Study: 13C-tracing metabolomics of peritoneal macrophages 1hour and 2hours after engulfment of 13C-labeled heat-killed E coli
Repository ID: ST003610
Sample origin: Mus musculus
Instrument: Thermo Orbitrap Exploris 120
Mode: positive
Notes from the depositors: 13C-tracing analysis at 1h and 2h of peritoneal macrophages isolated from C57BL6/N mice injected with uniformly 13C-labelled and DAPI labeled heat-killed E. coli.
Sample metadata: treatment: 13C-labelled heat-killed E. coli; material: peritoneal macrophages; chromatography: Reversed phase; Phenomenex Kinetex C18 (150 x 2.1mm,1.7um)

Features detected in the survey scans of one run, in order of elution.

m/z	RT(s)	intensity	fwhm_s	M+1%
90.507	94	3.4e5	4	-
115.964	94	1.1e5	3	-
87.004	95	5.0e5	9	-
82.537	95	5.4e5	13	-
199.169	95	5.4e4	65	-
186.956	95	5.7e5	2	-
99.014	96	5.7e5	2	-
176.972	96	3.7e5	2	-
181.996	96	8.2e4	3	-
158.003	97	2.4e5	5	-
159.969	98	6.9e5	2	-
199.988	98	2.6e5	48	-
204.967	98	9.8e4	29	-
101.012	98	4.8e4	5	-
194.118	99	2.6e5	2	12
112.520	99	5.0e4	5	-
102.128	99	2.3e5	4	7
210.112	99	7.5e4	2	-
304.892	100	7.5e4	38	-
276.897	100	7.5e4	33	-
173.078	100	6.0e4	2	-
102.034	100	5.8e5	13	-
109.023	100	2.5e5	19	-
203.139	100	4.5e4	2	-
97.515	101	7.1e5	22	-
243.183	101	2.5e5	1	36
227.983	101	4.7e4	12	-
119.029	101	4.6e4	2	-
660.773	101	2.5e5	1	-
660.487	101	1.4e5	1	-
384.772	101	8.8e4	1	-
621.444	101	1.2e6	1	-
709.649	101	1.2e6	1	36
621.319	101	1.2e6	1	-
710.508	101	1.0e6	1	-
827.756	101	1.0e6	1	76
621.194	101	9.3e5	1	64
621.570	101	8.7e5	1	-
112.018	101	8.1e5	13	-
621.069	101	4.0e5	1	-
621.820	101	3.1e5	1	-
770.734	101	2.8e5	1	-
660.916	101	2.4e5	1	-
837.076	101	2.2e5	1	-
770.567	101	2.2e5	1	97
78.882	101	2.2e5	1	-
660.630	101	2.1e5	1	-
717.494	101	1.9e5	1	-
78.898	101	1.9e5	1	-
92.029	101	1.7e5	1	-
256.850	101	1.6e5	1	35
661.060	101	1.5e5	2	-
771.068	101	1.4e5	1	-
621.946	101	1.1e5	1	-
836.742	101	9.1e4	1	-
195.123	101	8.7e4	2	-
770.400	101	8.0e4	1	-
263.684	101	7.7e4	1	-
578.427	101	7.1e4	1	-
217.105	101	6.7e4	2	-
646.627	101	6.5e4	1	-
661.346	101	6.0e4	1	-
232.154	101	5.9e4	2	-
706.083	102	3.3e5	1	-
706.227	102	3.1e5	1	-
706.370	102	2.6e5	1	-
705.940	102	2.6e5	1	-
823.596	102	2.4e5	1	-
618.074	102	1.6e5	1	-
823.429	102	1.6e5	1	81
617.949	102	1.5e5	1	-
617.823	102	1.1e5	1	-
823.262	102	9.3e4	1	-
618.200	102	9.1e4	1	-
192.138	102	5.3e4	2	-
153.139	102	3.0e5	3	11
298.097	102	7.7e4	1	-
758.773	102	5.7e4	1	-
239.149	102	8.6e5	1	12
261.131	102	2.4e5	1	-
256.175	102	2.0e5	1	-
231.170	102	1.5e5	2	-
280.129	102	5.4e4	1	-
275.110	103	5.5e4	1	-
205.097	103	3.9e5	1	-
188.071	103	3.3e5	1	-
294.861	103	2.4e5	1	50
201.008	103	2.4e5	52	-
441.788	103	8.4e4	1	-
99.081	103	8.4e4	2	-
292.192	103	5.5e4	1	-
300.202	103	5.7e5	1	11
283.175	103	3.7e5	1	-
305.157	103	1.4e5	1	-
314.181	103	1.0e5	1	-
265.155	104	1.0e5	1	-
229.137	104	5.7e4	2	-
115.076	104	5.3e4	3	-
344.228	104	5.5e5	1	15
327.201	104	1.4e5	1	-
135.102	104	8.5e4	1	-
157.084	104	8.0e4	1	-
779.519	104	1.4e5	2	-
779.338	104	8.1e4	1	-
388.254	104	5.0e5	1	-
245.186	105	2.5e5	2	-
432.280	105	4.7e5	1	-
89.506	105	3.0e5	4	-
476.307	105	3.2e5	1	-
227.175	105	1.7e5	1	-
144.982	105	6.7e4	2	-
130.159	106	1.2e6	2	-
714.329	106	7.1e5	3	-
750.095	106	5.9e5	2	-
750.145	106	3.9e5	2	-
833.383	106	3.2e5	2	-
652.345	106	2.3e5	1	-
520.333	106	2.1e5	2	-
937.367	106	1.6e5	2	-
714.377	106	6.2e5	1	-
789.521	106	6.0e5	1	-
833.161	106	5.3e5	1	-
789.416	106	5.3e5	1	-
789.574	106	5.1e5	1	-
789.627	106	4.9e5	2	-
681.997	106	4.9e5	2	-
749.946	106	4.8e5	2	-
714.282	106	4.8e5	2	-
882.229	106	4.5e5	2	-
652.302	106	4.4e5	1	-
833.272	106	4.2e5	2	-
789.468	106	4.1e5	2	-
833.216	106	3.9e5	2	-
714.234	106	3.8e5	1	67
652.257	106	3.4e5	2	-
625.165	106	3.2e5	2	-
833.104	106	3.2e5	2	110
681.951	106	3.1e5	1	-
882.288	106	3.0e5	2	-
749.844	106	2.9e5	2	-
749.794	106	2.7e5	1	-
882.406	106	2.4e5	2	-
882.111	106	2.3e5	1	-
789.310	106	2.2e5	2	-
882.170	106	2.0e5	2	-
749.996	106	5.7e5	2	-
681.860	106	4.7e5	1	-
750.045	106	4.7e5	1	-
714.426	106	4.5e5	2	-
714.472	106	4.4e5	2	-
823.068	106	4.0e5	2	-
682.041	106	3.9e5	1	-
744.635	106	3.9e5	3	-
744.491	106	3.5e5	2	-
749.894	106	3.3e5	2	-
625.248	106	3.0e5	2	-
681.814	106	3.0e5	2	-
882.347	106	2.4e5	2	-
937.180	106	2.2e5	3	-
937.115	106	2.1e5	1	-
789.680	106	1.7e5	3	-
112.519	106	1.7e5	5	-
822.910	106	4.8e5	2	-
176.143	106	4.7e5	4	-
822.857	106	4.3e5	1	-
822.751	106	4.3e5	1	-
750.196	106	4.2e5	2	-
789.363	106	3.8e5	2	-
919.427	106	3.7e5	2	-
868.682	106	3.7e5	2	-
781.764	106	3.6e5	1	-
868.459	106	3.4e5	2	-
781.965	106	3.4e5	2	-
781.714	106	3.1e5	2	-
822.805	106	2.7e5	2	-
833.491	106	2.4e5	2	-
625.332	106	2.2e5	2	-
253.141	106	2.1e5	2	-
744.777	106	1.9e5	2	-
215.125	106	1.7e5	1	-
682.179	106	1.7e5	1	-
213.148	106	1.5e5	2	-
189.149	107	6.0e5	2	-
868.626	107	5.3e5	1	-
781.865	107	5.2e5	1	-
744.587	107	4.6e5	2	-
211.130	107	4.6e5	1	-
710.786	107	4.4e5	2	-
833.328	107	4.1e5	2	-
781.815	107	4.0e5	2	-
868.514	107	3.9e5	1	-
822.964	107	3.8e5	2	-
919.663	107	3.2e5	3	-
679.970	107	2.8e5	2	-
744.680	107	2.6e5	2	-
781.564	107	2.2e5	1	-
782.015	107	2.1e5	3	-
183.987	107	2.0e5	9	-
937.305	107	1.7e5	2	-
459.257	107	1.7e5	3	-
